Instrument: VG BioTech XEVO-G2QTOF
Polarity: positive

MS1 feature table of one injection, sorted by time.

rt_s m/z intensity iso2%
299 836.275 3.9e2 -
299 186.955 3.7e2 -
299 449.108 3.9e2 -
300 130.966 4.9e2 -
300 777.270 6.1e2 -
300 777.254 5.7e2 -
301 110.020 5.3e2 -
301 449.109 4.2e2 -
301 169.977 3.8e2 -
301 628.179 4.7e2 -
301 609.168 7.4e2 -
302 627.186 7.0e2 -
302 128.951 5.0e2 -
302 158.004 4.5e2 -
302 139.110 3.3e2 -
302 158.002 5.0e2 -
302 110.020 4.8e2 -
303 604.261 3.6e2 -
304 491.173 6.5e2 -
304 725.361 3.7e2 -
304 529.199 9.0e2 -
304 1152.355 4.5e2 -
304 1170.341 4.0e2 -
304 666.177 3.3e2 -
304 546.201 5.6e2 -
304 1250.348 4.0e2 -
305 589.139 4.7e2 -
305 648.176 4.0e2 -
305 610.156 7.7e2 -
305 1151.331 7.4e2 -
305 666.197 4.4e2 -
305 763.119 3.7e2 -
305 1169.335 4.0e2 -
305 511.202 3.9e2 -
305 1169.360 7.9e2 -
305 481.189 5.4e2 -
305 529.186 4.0e2 -
305 1251.296 3.7e2 -
305 1250.317 7.5e2 -
305 546.208 6.1e2 -
305 1152.348 5.6e2 -
305 761.131 4.5e2 -
305 492.173 4.0e2 -
305 1151.373 3.6e2 -
305 547.208 4.5e2 -
306 1151.346 6.6e2 -
306 1169.373 5.9e2 -
306 511.191 6.2e2 -
306 163.040 4.0e2 -
306 763.135 4.9e2 -
306 1256.360 4.8e2 -
306 497.221 4.0e2 -
306 158.003 3.2e2 -
306 191.144 7.6e2 -
306 547.197 3.9e2 -
306 725.365 6.1e2 -
306 634.235 5.7e2 -
306 546.214 5.1e2 -
307 1257.362 3.3e2 -
307 725.385 4.4e2 -
307 529.194 4.0e2 -
307 511.199 3.9e2 -
307 614.188 4.2e2 -
307 1151.337 4.0e2 -
307 595.178 4.0e2 -
307 515.230 3.3e2 -
308 626.180 6.3e2 -
308 112.018 4.6e2 -
308 595.185 4.1e2 -
308 169.978 3.5e2 -
308 128.950 3.4e2 -
308 626.156 7.9e2 -
308 615.219 3.6e2 -
308 627.174 3.4e2 -
308 254.159 4.7e2 -
309 110.020 4.4e2 -
309 642.194 3.5e2 -
309 609.173 4.0e2 -
309 482.196 3.7e2 -
309 128.953 3.4e2 -
309 614.209 9.4e2 -
309 819.307 5.0e2 -
310 642.184 4.9e2 -
310 361.094 9.3e2 -
310 565.194 6.2e2 -
310 614.200 7.4e2 -
310 153.127 3.6e2 -
310 590.148 4.7e2 -
310 820.285 8.2e2 -
310 625.171 4.9e2 -
310 581.213 4.8e2 -
310 664.118 3.5e2 -
310 609.156 7.4e2 -
311 1017.364 5.3e2 -
311 642.199 3.9e2 -
311 566.200 4.8e2 -
311 1018.351 4.3e2 -
311 537.223 4.2e2 -
311 492.160 3.8e2 -
311 482.186 6.6e2 -
311 663.114 5.5e2 -
311 820.279 5.0e2 -
311 1115.324 3.4e2 -
311 581.201 5.2e2 -
311 1017.349 4.7e2 -
312 646.254 6.9e2 23
312 590.142 6.8e2 -
312 633.228 5.5e2 -
312 649.185 9.0e2 -
312 439.286 5.8e2 -
312 537.204 3.5e2 -
312 482.199 4.4e2 -
313 110.018 3.9e2 -
314 648.165 7.2e2 -
314 611.190 5.3e2 -
314 158.003 3.5e2 -
314 128.951 3.9e2 -
314 723.352 8.2e2 -
314 169.978 4.1e2 -
314 163.039 3.7e2 -
315 593.182 3.5e2 -
315 642.185 6.0e2 -
315 110.020 4.6e2 -
315 130.966 3.8e2 -
315 612.184 3.3e2 -
315 819.278 3.5e2 -
315 563.190 8.3e2 -
315 481.182 3.3e2 -
315 642.178 4.7e2 -
315 593.163 4.3e2 -
316 642.195 5.6e2 -
316 636.319 3.9e2 -
316 112.018 5.3e2 -
316 818.273 8.6e2 -
316 598.208 4.1e2 -
316 610.180 5.2e2 -
316 563.188 4.0e2 -
317 763.264 5.4e2 -
317 636.326 3.4e2 -
317 819.280 5.4e2 -
317 563.199 4.0e2 -
317 747.137 5.2e2 -
317 749.131 3.3e2 -
317 594.169 6.6e2 -
317 749.141 4.3e2 -
318 513.198 3.8e2 -
318 466.185 3.4e2 -
318 818.295 8.7e2 -
318 597.206 7.2e2 -
318 529.222 4.1e2 -
318 573.145 7.7e2 -
318 467.201 5.6e2 -
318 344.144 3.2e2 -
318 762.276 4.5e2 -
318 632.175 4.5e2 -
319 1139.346 8.8e2 -
319 1140.375 5.5e2 -
319 467.170 4.0e2 -
319 1219.316 4.0e2 -
319 1119.349 8.1e2 -
319 449.195 6.9e2 -
319 818.273 5.9e2 -
319 594.177 5.3e2 -
319 155.105 3.6e2 -
319 1039.391 3.5e2 -
319 1039.414 3.2e2 -
319 747.131 6.3e2 -
319 1119.366 7.6e2 -
319 595.161 4.8e2 -
319 647.126 3.7e2 -
319 762.259 4.0e2 -
320 475.173 7.1e2 -
320 761.268 6.7e2 -
320 467.182 4.7e2 -
320 761.240 4.4e2 -
320 573.144 6.4e2 -
320 612.175 3.5e2 -
320 630.274 8.3e2 -
320 513.205 6.0e2 -
320 1218.345 3.3e2 -
320 530.214 3.3e2 -
320 453.263 5.2e2 -
321 737.344 4.6e2 -
321 583.222 3.8e2 -
321 484.208 8.5e2 -
321 466.196 6.8e2 -
321 565.215 3.8e2 -
321 155.106 3.4e2 -
321 529.218 4.7e2 -
321 527.191 4.3e2 -
321 449.203 3.3e2 -
321 475.179 3.6e2 -
322 484.197 7.1e2 -
322 513.200 4.4e2 -
322 555.254 3.2e2 -
322 611.178 4.9e2 -
322 554.248 4.0e2 -
322 509.182 4.2e2 -
322 650.195 3.7e2 -
323 167.141 4.7e2 -
